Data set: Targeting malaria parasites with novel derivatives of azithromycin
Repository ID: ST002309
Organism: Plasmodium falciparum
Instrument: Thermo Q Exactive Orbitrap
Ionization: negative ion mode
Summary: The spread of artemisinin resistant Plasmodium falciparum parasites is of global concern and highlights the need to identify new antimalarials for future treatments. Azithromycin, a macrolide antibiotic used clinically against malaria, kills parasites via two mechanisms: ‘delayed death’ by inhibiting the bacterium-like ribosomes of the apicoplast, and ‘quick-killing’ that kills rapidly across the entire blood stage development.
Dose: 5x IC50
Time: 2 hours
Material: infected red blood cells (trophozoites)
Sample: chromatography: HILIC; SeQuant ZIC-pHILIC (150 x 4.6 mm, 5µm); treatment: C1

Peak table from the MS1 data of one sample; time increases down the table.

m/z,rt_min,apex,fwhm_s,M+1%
298.944,4.16,6.6e4,21,-
303.234,4.16,5.1e4,6,-
807.561,4.18,1.3e5,14,-
267.234,4.18,6.3e4,12,-
265.148,4.18,5.8e4,23,-
93.848,4.19,6.0e4,10,-
90.061,4.19,3.9e4,11,-
286.274,4.21,1.0e5,14,-
780.541,4.21,9.6e4,29,-
567.366,4.21,8.8e4,14,-
201.114,4.22,1.9e5,8,-
817.545,4.22,1.4e5,7,-
700.499,4.22,1.4e5,8,-
865.585,4.22,1.2e5,16,-
874.676,4.24,2.1e5,19,-
871.660,4.24,1.2e5,6,-
719.535,4.24,1.2e5,29,-
227.129,4.24,3.8e4,7,-
850.610,4.25,2.2e5,44,-
906.608,4.25,2.1e5,13,55
834.593,4.25,2.1e5,28,42
93.737,4.25,1.7e5,34,-
701.512,4.25,1.7e5,13,-
238.109,4.25,1.4e5,6,-
879.583,4.25,1.3e5,14,-
758.500,4.25,5.8e4,8,-
250.145,4.25,5.7e4,7,-
451.304,4.25,5.2e4,8,-
91.400,4.25,4.1e4,5,-
88.286,4.27,5.2e4,32,-
283.212,4.28,1.8e5,6,-
141.092,4.28,1.6e5,6,-
208.062,4.28,1.3e5,8,-
336.328,4.28,1.2e5,6,-
283.326,4.28,1.1e5,6,-
670.492,4.28,8.5e4,10,-
93.848,4.28,7.2e4,8,-
480.310,4.28,6.0e4,6,-
404.762,4.30,1.2e5,8,-
404.311,4.30,1.0e5,8,-
674.485,4.30,9.8e4,17,-
270.253,4.30,5.2e4,20,-
165.041,4.32,1.6e5,11,-
800.507,4.32,1.3e5,10,-
224.093,4.32,1.2e5,9,-
121.030,4.32,1.2e5,6,-
500.279,4.32,1.1e5,11,-
225.185,4.32,9.3e4,11,-
647.467,4.32,4.7e4,11,-
239.129,4.32,4.5e4,9,-
394.271,4.33,1.1e5,8,-
284.115,4.33,9.7e4,8,-
691.514,4.33,4.4e4,6,-
337.123,4.35,1.6e5,8,-
540.332,4.35,1.3e5,5,-
580.327,4.35,1.2e5,16,-
239.141,4.35,1.2e5,16,-
220.147,4.35,9.4e4,7,-
182.010,4.35,9.3e4,13,-
391.288,4.35,5.5e4,9,-
791.538,4.36,1.1e5,14,-
91.289,4.38,1.4e5,8,-
526.316,4.38,1.1e5,17,-
583.346,4.38,1.1e5,9,-
731.544,4.38,5.8e4,8,-
452.280,4.39,1.7e5,18,-
478.295,4.39,1.1e5,18,-
804.579,4.39,9.8e4,26,-
801.511,4.39,7.5e4,6,-
568.366,4.39,5.4e4,13,-
467.349,4.39,4.5e4,5,-
280.237,4.39,3.9e4,15,-
728.524,4.41,5.1e4,8,-
277.157,4.42,9.6e4,6,-
371.281,4.42,5.3e4,6,-
170.082,4.42,4.5e4,11,-
847.659,4.44,9.6e4,28,-
93.848,4.44,5.3e4,18,-
851.618,4.44,4.4e4,8,-
769.560,4.45,8.5e4,12,-
904.554,4.47,2.3e5,64,-
91.289,4.47,1.3e5,9,-
245.140,4.47,5.2e4,9,-
840.540,4.48,1.7e5,6,-
94.981,4.48,1.6e5,285,-
239.141,4.48,1.5e5,7,-
255.291,4.48,1.0e5,13,-
639.520,4.48,9.4e4,19,-
331.276,4.48,5.3e4,13,-
268.084,4.48,5.1e4,6,-
537.509,4.48,4.5e4,13,-
283.213,4.51,2.0e5,8,-
267.233,4.51,1.0e5,6,-
243.171,4.53,1.5e5,7,-
703.513,4.53,5.2e4,14,-
791.599,4.53,4.9e4,6,-
187.134,4.55,1.5e5,10,-
283.324,4.55,1.3e5,8,-
127.077,4.55,8.8e4,13,-
228.161,4.55,4.2e4,4,-
277.144,4.56,1.3e5,5,-
567.366,4.56,9.1e4,14,-
145.087,4.56,5.0e4,13,-
91.289,4.59,9.6e4,15,-
835.597,4.59,9.0e4,16,-
667.425,4.59,8.4e4,11,-
154.088,4.61,1.5e5,6,-
866.556,4.61,5.4e4,8,-
313.120,4.62,1.4e5,9,-
178.051,4.62,1.3e5,7,-
261.128,4.62,1.2e5,6,-
896.603,4.62,9.5e4,6,-
183.103,4.62,5.1e4,5,-
761.479,4.62,5.0e4,5,-
254.104,4.64,1.7e5,6,-
193.051,4.64,1.5e5,8,-
173.118,4.64,1.5e5,6,-
407.280,4.64,1.4e5,6,-
159.103,4.64,1.0e5,6,-
411.275,4.64,8.7e4,5,-
215.129,4.64,5.9e4,18,-
129.056,4.64,4.8e4,10,-
203.093,4.64,3.8e4,11,-
241.145,4.65,1.7e5,5,-
535.312,4.65,1.5e5,6,-
101.061,4.65,1.4e5,6,-
171.066,4.65,1.2e5,6,-
185.082,4.65,1.2e5,5,-
330.204,4.65,1.2e5,5,-
238.072,4.65,1.1e5,6,-
189.114,4.65,1.1e5,4,-
215.093,4.65,1.1e5,6,-
313.138,4.65,1.0e5,5,-
217.108,4.65,9.5e4,5,-
173.082,4.65,9.1e4,7,-
227.093,4.65,9.0e4,6,-
468.247,4.65,8.3e4,6,-
488.274,4.65,6.0e4,4,-
135.045,4.65,5.5e4,4,-
169.087,4.65,5.3e4,5,-
213.114,4.65,5.0e4,16,-
674.482,4.65,4.9e4,7,-
213.077,4.65,4.2e4,8,-
112.833,4.65,4.2e4,6,-
92.067,4.65,3.2e4,14,-
454.232,4.67,2.0e5,4,-
170.082,4.67,2.0e5,9,-
227.129,4.67,2.0e5,6,-
226.109,4.67,1.4e5,4,-
157.051,4.67,1.2e5,11,-
159.067,4.67,9.3e4,5,-
201.077,4.67,8.7e4,4,-
287.162,4.67,8.2e4,13,-
215.140,4.67,7.4e4,6,-
533.254,4.67,7.4e4,6,-
247.112,4.67,7.3e4,3,-
231.124,4.67,4.0e4,5,-
261.138,4.68,2.0e5,13,-
498.258,4.68,1.3e5,5,-
96.970,4.68,1.0e5,24,-
921.678,4.68,8.1e4,7,-
531.254,4.68,6.5e4,6,-
243.124,4.68,6.4e4,7,-
224.093,4.68,3.8e4,13,-
224.166,4.70,2.1e5,18,-
190.055,4.70,1.3e5,21,-
172.098,4.70,1.0e5,14,-
263.135,4.70,7.6e4,9,-
185.046,4.70,6.0e4,7,-
932.586,4.70,5.9e4,6,-
145.984,4.70,5.3e4,5,-
255.255,4.71,1.1e5,10,-
143.035,4.71,1.0e5,27,-
156.067,4.71,5.3e4,7,-
125.900,4.73,9.5e4,37,-
120.046,4.73,8.1e4,48,-
835.593,4.73,5.0e4,7,-
123.902,4.75,1.4e5,36,-
905.556,4.75,6.2e4,40,-
637.506,4.75,5.8e4,12,-
145.051,4.75,5.3e4,6,-
877.693,4.75,4.4e4,8,-
161.046,4.75,4.1e4,15,-
771.517,4.75,3.6e4,12,-
695.509,4.76,1.7e5,17,42
187.061,4.76,6.1e4,8,-
189.077,4.76,5.3e4,7,-
171.012,4.76,4.4e4,8,-
137.036,4.76,4.2e4,8,-
155.021,4.78,6.2e4,50,-
703.514,4.78,4.5e4,6,-
896.602,4.78,3.7e4,23,-
128.036,4.79,8.3e4,58,-
879.585,4.79,8.1e4,14,-
167.058,4.79,6.5e4,8,-
283.307,4.79,4.8e4,9,-
571.397,4.81,9.7e4,11,43
469.341,4.81,6.6e4,22,-
225.197,4.81,5.7e4,8,-
166.023,4.81,5.3e4,6,-
